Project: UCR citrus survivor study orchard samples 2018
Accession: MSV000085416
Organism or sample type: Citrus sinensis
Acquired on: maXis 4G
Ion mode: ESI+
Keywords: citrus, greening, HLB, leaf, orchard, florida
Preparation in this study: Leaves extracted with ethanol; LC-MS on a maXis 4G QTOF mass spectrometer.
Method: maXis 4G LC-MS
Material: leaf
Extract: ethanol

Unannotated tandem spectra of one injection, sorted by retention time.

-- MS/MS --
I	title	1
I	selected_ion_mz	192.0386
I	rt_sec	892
(192.040 100%)
(188.045 22%)
(185.060 30%)
(184.053 18%)
(183.032 21%)
(181.029 47%)
(175.037 13%)
(172.021 72%)
(171.019 16%)
(170.043 17%)
(169.026 22%)
(168.031 26%)
(164.984 20%)
(160.039 14%)
(160.017 70%)
(156.004 16%)
(150.023 18%)
(146.961 28%)
(143.026 22%)
(138.957 21%)
(135.043 19%)
(131.974 25%)
(128.951 44%)
(113.963 25%)
(108.964 17%)
(88.970 13%)
(84.958 20%)
(82.942 13%)

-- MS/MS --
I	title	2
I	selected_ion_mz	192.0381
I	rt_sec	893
(192.040 20%)
(189.052 50%)
(186.063 17%)
(185.060 35%)
(184.945 13%)
(181.030 29%)
(175.036 38%)
(173.094 14%)
(173.026 15%)
(172.024 73%)
(171.041 13%)
(170.040 21%)
(169.019 27%)
(167.974 16%)
(167.960 14%)
(164.986 31%)
(163.068 17%)
(160.018 100%)
(159.044 25%)
(158.029 18%)
(150.025 15%)
(146.958 22%)
(143.022 22%)
(131.047 29%)
(128.949 80%)
(127.993 14%)
(123.963 15%)
(105.964 26%)

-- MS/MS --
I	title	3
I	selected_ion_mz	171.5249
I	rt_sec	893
(167.959 57%)
(161.944 29%)
(161.032 80%)
(160.049 34%)
(160.013 74%)
(155.103 47%)
(155.065 42%)
(150.015 60%)
(148.979 88%)
(133.970 32%)
(132.007 82%)
(131.928 55%)
(130.967 35%)
(130.007 100%)
(129.967 34%)
(129.067 30%)
(128.061 48%)
(126.092 31%)
(125.962 59%)
(119.033 42%)
(113.059 37%)
(98.953 45%)
(91.054 37%)
(84.959 72%)
(84.936 30%)

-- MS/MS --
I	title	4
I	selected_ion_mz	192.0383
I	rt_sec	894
(192.038 100%)
(190.031 12%)
(189.042 26%)
(189.015 11%)
(187.039 21%)
(186.045 16%)
(185.058 25%)
(181.037 29%)
(180.043 11%)
(175.038 34%)
(172.027 87%)
(170.042 19%)
(169.019 17%)
(168.031 30%)
(167.966 16%)
(164.987 31%)
(164.917 14%)
(163.021 19%)
(160.017 85%)
(155.084 13%)
(148.991 19%)
(146.960 42%)
(144.959 21%)
(142.001 16%)
(131.975 23%)
(128.952 60%)
(121.969 11%)
(106.998 12%)

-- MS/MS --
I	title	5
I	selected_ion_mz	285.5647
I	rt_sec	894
(282.883 37%)
(282.068 58%)
(281.007 20%)
(275.076 54%)
(273.070 75%)
(265.057 28%)
(264.871 29%)
(257.061 34%)
(246.867 27%)
(245.119 22%)
(229.084 100%)
(226.892 29%)
(225.023 18%)
(218.970 20%)
(216.032 37%)
(214.063 42%)
(213.056 79%)
(208.881 19%)
(201.055 21%)
(194.866 17%)
(190.871 25%)
(189.876 17%)
(185.058 21%)
(183.066 20%)
(182.071 30%)
(175.037 32%)
(172.864 46%)
(141.966 17%)

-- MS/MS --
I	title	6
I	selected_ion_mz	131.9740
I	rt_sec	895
(126.997 13%)
(126.968 17%)
(122.018 65%)
(118.984 24%)
(118.035 19%)
(117.937 15%)
(117.846 18%)
(116.973 8%)
(114.086 17%)
(113.962 44%)
(109.031 15%)
(107.953 14%)
(105.049 12%)
(104.009 73%)
(103.960 19%)
(100.012 17%)
(90.947 13%)
(90.902 35%)
(89.938 16%)
(88.013 13%)
(87.002 23%)
(86.095 100%)
(85.079 13%)
(85.063 15%)
(80.994 34%)
(80.973 13%)

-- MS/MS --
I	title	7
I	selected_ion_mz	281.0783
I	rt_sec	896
(281.080 100%)
(272.061 9%)
(270.102 8%)
(262.943 7%)
(259.891 12%)
(258.076 10%)
(243.053 6%)
(239.048 6%)
(236.858 6%)
(234.995 6%)
(228.863 6%)
(226.998 9%)
(222.106 6%)
(218.870 11%)
(216.037 11%)
(213.054 7%)
(209.882 6%)
(206.884 7%)
(198.021 13%)
(183.079 6%)
(177.977 9%)
(175.038 10%)
(157.063 6%)
(149.138 8%)
(139.961 6%)
(136.061 7%)
(113.968 6%)
(81.071 7%)

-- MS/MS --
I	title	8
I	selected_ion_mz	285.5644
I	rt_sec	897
(283.064 18%)
(282.884 77%)
(282.074 52%)
(281.068 31%)
(275.078 65%)
(274.059 34%)
(273.069 61%)
(272.060 84%)
(267.045 18%)
(266.068 44%)
(265.056 93%)
(264.874 59%)
(263.055 20%)
(261.029 14%)
(257.063 34%)
(246.863 41%)
(244.864 18%)
(242.974 15%)
(229.089 100%)
(216.030 15%)
(213.055 90%)
(201.095 14%)
(197.889 16%)
(189.057 27%)
(187.042 18%)
(175.039 25%)
(172.859 21%)
(155.082 14%)

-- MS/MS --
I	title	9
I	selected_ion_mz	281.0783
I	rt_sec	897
(281.081 100%)
(273.910 15%)
(272.055 14%)
(264.267 14%)
(264.056 14%)
(259.889 14%)
(257.879 14%)
(256.040 14%)
(253.892 18%)
(243.101 18%)
(241.884 21%)
(227.851 14%)
(216.036 24%)
(214.057 23%)
(213.053 16%)
(207.072 16%)
(207.036 14%)
(200.046 21%)
(198.023 37%)
(185.055 20%)
(183.043 14%)
(181.877 14%)
(172.048 25%)
(148.117 16%)
(131.057 18%)
(129.067 14%)
(128.968 14%)
(128.063 26%)

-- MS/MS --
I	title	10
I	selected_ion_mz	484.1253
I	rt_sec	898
(484.129 23%)
(380.090 24%)
(379.090 81%)
(378.109 8%)
(371.087 12%)
(370.087 100%)
(369.988 4%)
(369.104 12%)
(302.996 5%)
(301.015 8%)
(286.013 10%)
(283.014 4%)
(274.086 5%)
(273.077 8%)
(270.082 9%)
(265.053 6%)
(260.987 5%)
(259.095 68%)
(254.083 4%)
(253.076 7%)
(252.073 21%)
(251.067 14%)
(243.098 8%)
(230.088 10%)
(229.086 49%)
(228.077 6%)
(213.054 40%)
(189.054 4%)

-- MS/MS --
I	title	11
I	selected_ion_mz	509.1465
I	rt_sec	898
(393.111 4%)
(300.090 2%)
(299.088 17%)
(283.092 3%)
(282.080 15%)
(281.079 100%)
(280.130 4%)
(270.077 3%)
(269.080 8%)
(267.102 4%)
(266.088 5%)
(265.084 27%)
(258.089 3%)
(253.078 2%)
(252.065 4%)
(251.068 31%)
(243.064 3%)
(229.078 3%)
(228.077 3%)
(213.051 5%)

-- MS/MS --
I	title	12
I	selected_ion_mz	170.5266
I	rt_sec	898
(167.023 42%)
(163.016 31%)
(161.974 35%)
(160.048 39%)
(160.015 100%)
(159.048 55%)
(155.088 46%)
(151.010 73%)
(148.058 51%)
(147.946 37%)
(147.047 55%)
(145.928 39%)
(145.070 29%)
(139.988 42%)
(132.005 65%)
(131.978 55%)
(131.929 30%)
(131.044 31%)
(130.009 62%)
(129.026 58%)
(128.950 66%)
(125.963 82%)
(118.967 31%)
(116.970 46%)
(115.055 52%)
(114.955 32%)
(102.001 36%)
(90.905 69%)

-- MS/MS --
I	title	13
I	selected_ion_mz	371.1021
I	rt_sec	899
(369.106 4%)
(349.023 5%)
(348.023 14%)
(347.021 100%)
(330.011 8%)
(329.010 41%)
(303.033 13%)
(302.994 9%)
(301.010 10%)
(286.997 6%)
(285.020 12%)
(284.984 6%)
(283.007 5%)
(276.978 11%)
(274.996 4%)
(264.977 8%)
(260.984 12%)
(260.944 5%)
(258.967 5%)
(256.989 4%)
(246.969 6%)
(242.974 6%)
(234.968 6%)
(229.085 12%)
(228.078 17%)
(213.055 44%)
(187.037 7%)
(183.081 4%)

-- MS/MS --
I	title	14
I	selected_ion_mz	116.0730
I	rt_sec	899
(114.093 12%)
(113.985 5%)
(113.963 100%)
(108.946 6%)
(106.943 8%)
(105.936 8%)
(104.950 10%)
(101.941 9%)
(100.944 11%)
(97.019 11%)
(94.011 9%)
(91.962 10%)
(90.947 63%)
(88.932 24%)
(86.994 5%)
(86.938 9%)
(85.005 3%)
(84.939 7%)
(76.931 13%)

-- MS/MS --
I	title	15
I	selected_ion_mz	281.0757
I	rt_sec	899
(278.894 37%)
(273.079 39%)
(272.073 41%)
(267.068 69%)
(263.057 44%)
(258.078 100%)
(258.014 36%)
(250.915 43%)
(250.075 51%)
(242.893 36%)
(236.877 40%)
(230.057 44%)
(216.032 57%)
(213.059 44%)
(198.024 40%)
(185.056 53%)
(184.055 45%)
(183.078 38%)
(179.038 34%)
(168.052 40%)
(158.070 37%)
(158.032 35%)
(155.050 51%)
(152.060 53%)
(149.942 36%)
(149.021 35%)
(137.097 40%)
(81.063 39%)

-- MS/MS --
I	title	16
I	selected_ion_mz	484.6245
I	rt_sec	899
(481.913 5%)
(380.091 16%)
(379.088 42%)
(378.102 11%)
(371.086 20%)
(370.084 70%)
(369.104 11%)
(311.128 5%)
(302.997 20%)
(301.016 11%)
(286.016 7%)
(284.983 8%)
(283.003 9%)
(280.969 7%)
(265.048 11%)
(260.100 8%)
(259.097 79%)
(256.045 5%)
(243.100 7%)
(230.090 9%)
(229.087 100%)
(228.081 6%)
(214.060 8%)
(213.054 31%)
(201.052 8%)
(189.051 5%)
(187.040 7%)
(165.067 6%)

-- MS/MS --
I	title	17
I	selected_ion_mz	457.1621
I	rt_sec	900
(415.094 2%)
(230.088 16%)
(229.086 100%)
(214.061 3%)
(213.057 5%)
(211.075 2%)
(201.058 5%)
(189.048 2%)
(187.075 3%)
(187.039 11%)
(186.065 2%)
(183.082 2%)
(176.044 4%)
(175.039 31%)
(173.058 5%)
(159.043 9%)
(155.084 2%)
(147.044 2%)
(131.049 4%)

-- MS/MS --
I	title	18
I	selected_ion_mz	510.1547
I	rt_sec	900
(303.022 3%)
(300.094 3%)
(299.091 18%)
(283.072 2%)
(282.084 19%)
(281.079 100%)
(269.080 8%)
(267.100 7%)
(266.087 6%)
(265.082 18%)
(259.096 3%)
(252.074 8%)
(251.068 47%)
(243.065 7%)
(229.085 3%)
(228.079 2%)
(213.056 8%)

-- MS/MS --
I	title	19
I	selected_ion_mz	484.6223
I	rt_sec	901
(381.090 7%)
(380.098 12%)
(379.092 87%)
(371.094 9%)
(370.086 86%)
(369.095 17%)
(319.025 6%)
(302.996 16%)
(301.012 16%)
(300.020 7%)
(283.005 10%)
(274.986 9%)
(273.086 6%)
(265.054 12%)
(264.070 8%)
(260.101 22%)
(259.096 100%)
(256.046 7%)
(255.073 13%)
(243.103 14%)
(230.092 12%)
(229.085 90%)
(214.063 12%)
(213.055 49%)
(211.076 7%)
(201.056 8%)
(189.053 10%)
(185.057 7%)

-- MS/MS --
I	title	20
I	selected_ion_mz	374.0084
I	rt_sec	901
(372.125 2%)
(359.168 4%)
(349.026 5%)
(331.014 4%)
(330.021 3%)
(313.044 2%)
(305.025 3%)
(272.091 2%)
(265.976 3%)
(261.981 2%)
(229.088 2%)
(228.080 13%)
(228.047 2%)
(215.080 3%)
(214.057 15%)
(213.055 100%)
(200.045 4%)
(198.074 2%)
(186.065 8%)
(185.060 33%)
(184.051 3%)
(176.882 2%)
(158.068 3%)
(157.062 2%)
(129.068 3%)
(128.061 5%)
(100.076 3%)
(84.962 2%)

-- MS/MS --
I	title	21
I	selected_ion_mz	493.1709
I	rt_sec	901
(387.105 3%)
(386.104 12%)
(379.099 4%)
(378.102 4%)
(377.092 3%)
(283.005 2%)
(272.060 2%)
(269.079 3%)
(268.106 3%)
(267.098 20%)
(266.087 13%)
(265.083 100%)
(251.068 13%)
(245.117 2%)
(229.087 4%)
(227.071 2%)
(214.058 2%)
(213.058 10%)
(182.073 4%)
(175.035 3%)
(155.085 3%)
(131.051 2%)

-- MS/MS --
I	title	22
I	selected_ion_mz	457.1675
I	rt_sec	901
(433.096 2%)
(230.091 12%)
(229.088 100%)
(214.063 3%)
(202.059 2%)
(201.094 2%)
(201.054 5%)
(200.047 2%)
(187.077 3%)
(187.039 8%)
(176.042 3%)
(175.041 30%)
(173.061 3%)
(159.045 10%)
(131.051 2%)
